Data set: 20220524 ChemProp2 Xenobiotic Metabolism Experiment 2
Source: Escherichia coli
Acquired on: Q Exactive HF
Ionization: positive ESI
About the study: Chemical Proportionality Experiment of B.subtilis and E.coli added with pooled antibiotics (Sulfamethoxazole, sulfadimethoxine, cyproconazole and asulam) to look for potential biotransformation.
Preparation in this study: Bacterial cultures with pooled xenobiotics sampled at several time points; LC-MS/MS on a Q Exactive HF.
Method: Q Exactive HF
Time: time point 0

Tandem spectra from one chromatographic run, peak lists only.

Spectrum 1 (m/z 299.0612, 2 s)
{(62.9691 6), (73.0471 16), (91.0581 14), (154.0232 6), (208.7630 8), (209.9326 7), (220.7457 38), (227.0381 7), (242.1734 7), (268.9970 46), (283.0490 12), (285.0275 100), (289.8225 7), (299.0609 38)}

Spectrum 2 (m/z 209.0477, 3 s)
{(73.0472 14), (125.0823 100), (151.9108 12), (167.0928 13), (209.0484 45)}

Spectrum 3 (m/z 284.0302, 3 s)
{(55.0715 12), (91.0575 51), (92.0569 24), (93.0544 14), (224.8114 25), (267.9976 26), (269.9709 100), (269.9999 56)}

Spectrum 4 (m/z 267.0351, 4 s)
{(73.0473 54), (83.8670 8), (91.0577 100), (205.2315 7), (223.0099 29), (229.0009 25), (252.9828 23), (265.0206 12), (267.0319 14)}

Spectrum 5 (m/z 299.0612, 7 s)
{(50.9046 5), (73.0475 12), (91.0580 16), (93.0545 7), (162.8943 6), (224.7935 14), (224.8148 8), (256.0952 6), (268.9967 33), (283.0501 8), (285.0274 100), (299.0608 31)}

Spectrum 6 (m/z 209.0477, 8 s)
{(51.0000 18), (84.1049 19), (91.0575 20), (125.0820 100), (209.0475 69)}

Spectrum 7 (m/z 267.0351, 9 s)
{(73.0474 59), (91.0578 100), (123.0578 7), (222.9976 14), (223.0221 24), (229.0009 30), (247.0130 9), (252.9837 18), (265.0193 13), (267.0319 17)}

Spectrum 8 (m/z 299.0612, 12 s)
{(73.0473 14), (91.0577 23), (93.0542 7), (224.7983 18), (227.0401 9), (268.9973 30), (285.0274 100), (299.0620 31)}

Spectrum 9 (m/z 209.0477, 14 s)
{(57.0705 13), (84.1198 13), (91.0577 15), (125.0821 100), (209.0474 59)}

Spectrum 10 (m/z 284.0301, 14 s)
{(70.0999 14), (73.0472 25), (91.0576 46), (93.0541 19), (221.0414 74), (268.9746 14), (269.9763 100), (269.9999 68)}

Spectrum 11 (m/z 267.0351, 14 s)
{(73.0474 56), (75.1031 8), (91.0577 100), (105.9988 7), (198.1889 8), (224.8139 21), (225.0431 10), (227.0201 12), (228.9999 30), (252.9823 20), (265.0182 10)}

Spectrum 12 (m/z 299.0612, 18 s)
{(73.0473 19), (91.0577 34), (108.8807 8), (211.2536 9), (223.8870 23), (267.0164 10), (268.9957 46), (283.0513 13), (285.0271 100), (299.0611 35)}

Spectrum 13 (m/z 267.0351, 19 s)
{(73.0473 72), (85.9859 8), (91.0577 100), (213.8904 9), (227.0210 16), (229.0012 32), (252.9832 24), (265.0196 19), (267.0323 15)}

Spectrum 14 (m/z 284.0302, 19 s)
{(52.0593 11), (73.0472 37), (91.0575 28), (93.0545 17), (130.0305 12), (173.1562 12), (224.8030 17), (224.8239 26), (269.9767 100), (270.0002 53)}

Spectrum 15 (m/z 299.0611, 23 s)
{(73.0473 15), (91.0579 31), (186.2412 6), (218.1369 7), (224.8096 19), (227.0412 11), (268.9961 33), (283.0524 9), (285.0278 100), (299.0604 44)}

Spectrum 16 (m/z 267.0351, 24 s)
{(73.0474 56), (80.9044 8), (91.0578 100), (104.8994 10), (225.0408 12), (227.0217 11), (229.0015 21), (240.8221 8), (247.0135 9), (252.9839 19), (265.0215 10)}

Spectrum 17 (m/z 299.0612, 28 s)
{(73.0472 16), (91.0576 24), (117.9250 7), (144.9687 6), (224.8018 19), (268.9971 35), (285.0275 100), (299.0626 38)}

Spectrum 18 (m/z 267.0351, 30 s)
{(54.9595 8), (73.0474 68), (88.1172 8), (91.0578 100), (170.2031 8), (177.0968 8), (211.0264 10), (227.0228 14), (229.0012 29), (247.0115 12), (252.9835 25), (265.0213 10), (267.0331 10)}

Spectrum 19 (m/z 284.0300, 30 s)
{(73.0474 32), (75.0439 16), (77.9159 12), (91.0575 44), (92.0568 15), (112.1174 12), (224.8141 34), (268.0183 15), (269.9766 100), (269.9999 61)}

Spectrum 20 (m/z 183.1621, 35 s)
{(57.0705 8), (72.9377 7), (74.0970 100), (102.9482 7), (105.0338 5), (113.9640 20), (114.9483 4), (116.9661 7), (117.9663 6), (131.9741 12), (132.9589 9), (140.9828 5), (153.1034 4), (155.9747 27), (159.9690 5), (177.9567 15)}

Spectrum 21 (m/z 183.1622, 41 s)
{(57.0706 13), (74.0970 100), (102.9480 4), (105.0336 5), (113.9642 13), (116.9662 4), (131.9741 6), (132.9584 9), (140.9835 7), (155.9746 18), (177.9560 9)}

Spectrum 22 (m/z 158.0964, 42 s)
{(55.9350 8), (72.0813 5), (78.9974 9), (97.0079 37), (106.9921 22), (113.0598 6), (125.0025 100), (146.9611 5), (158.0962 87)}

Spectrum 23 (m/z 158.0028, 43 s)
{(72.0813 5), (78.9975 10), (97.0079 37), (106.9922 24), (113.0602 5), (125.0026 100)}

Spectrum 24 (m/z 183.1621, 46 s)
{(57.0706 10), (74.0970 100), (113.9636 13), (116.9663 6), (131.9741 5), (132.9586 6), (140.9823 5), (155.9747 14), (165.1020 5), (177.9568 8)}

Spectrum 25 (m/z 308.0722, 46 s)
{(72.0137 5), (80.9483 20), (100.0304 4), (168.0999 6), (210.9830 9), (224.8043 11), (224.8261 6), (247.0583 6), (308.0715 100)}

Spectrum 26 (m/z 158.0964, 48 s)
{(55.9351 7), (72.0813 5), (78.9975 8), (97.0079 35), (106.9921 21), (113.0599 6), (125.0025 100), (128.9504 5), (146.9612 4), (158.0962 78)}

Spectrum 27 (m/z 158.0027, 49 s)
{(72.0814 5), (78.9976 8), (97.0079 38), (106.9922 19), (113.0598 5), (125.0026 100)}

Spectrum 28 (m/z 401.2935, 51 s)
{(74.0970 100), (183.1618 10)}

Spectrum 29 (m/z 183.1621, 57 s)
{(57.0705 10), (74.0969 100), (105.0339 5), (113.9637 12), (116.9661 6), (131.9740 7), (132.9590 9), (139.9814 5), (140.9833 6), (155.9749 16), (165.1028 14), (177.9554 8)}

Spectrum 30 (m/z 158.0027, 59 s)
{(72.0814 5), (78.9975 10), (97.0079 38), (106.9922 24), (113.0596 4), (125.0025 100), (130.0650 9)}

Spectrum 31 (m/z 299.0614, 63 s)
{(56.9797 3), (66.0930 3), (73.0478 3), (91.0576 5), (224.7988 4), (224.8205 5), (283.0276 19), (285.0283 9), (299.0613 100)}

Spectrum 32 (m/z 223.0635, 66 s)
{(72.9016 13), (73.0474 34), (91.0579 40), (93.0543 20), (98.8624 14), (124.1391 15), (180.0800 26), (195.0913 40), (207.0324 32), (209.0118 27), (223.0632 100)}

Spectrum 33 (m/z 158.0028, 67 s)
{(72.0813 6), (78.9975 8), (97.0079 37), (106.9921 21), (125.0025 100), (130.0651 11)}

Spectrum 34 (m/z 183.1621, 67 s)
{(57.0705 9), (72.9377 4), (74.0970 100), (102.9483 5), (113.9640 12), (116.9660 7), (131.9741 6), (132.9586 7), (139.9814 5), (140.9830 8), (155.9744 16), (177.9561 9)}

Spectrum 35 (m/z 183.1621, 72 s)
{(57.0705 10), (74.0970 100), (102.9483 5), (113.9637 11), (116.9663 6), (117.9658 5), (131.9739 8), (132.9587 9), (140.9827 8), (155.9748 17), (177.9559 9)}

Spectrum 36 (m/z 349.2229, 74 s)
{(57.0703 12), (74.0970 100), (109.0559 5), (225.0649 17), (275.8395 5), (293.1863 5), (325.0043 6)}

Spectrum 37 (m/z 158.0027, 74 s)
{(72.0813 6), (78.9975 10), (97.0079 34), (106.9922 21), (113.0600 5), (125.0025 100)}

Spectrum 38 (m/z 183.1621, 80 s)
{(57.0706 10), (74.0970 100), (102.9486 5), (113.9640 11), (114.9707 4), (116.9661 6), (131.9742 8), (132.9587 8), (140.9836 6), (155.1173 4), (155.9749 16), (177.9563 9)}

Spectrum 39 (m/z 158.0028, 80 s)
{(72.0813 6), (78.9975 10), (95.0494 4), (97.0079 36), (106.9922 25), (113.0601 4), (125.0026 100)}

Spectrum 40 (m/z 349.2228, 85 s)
{(57.0705 10), (74.0970 100), (120.0806 6), (259.1083 5)}
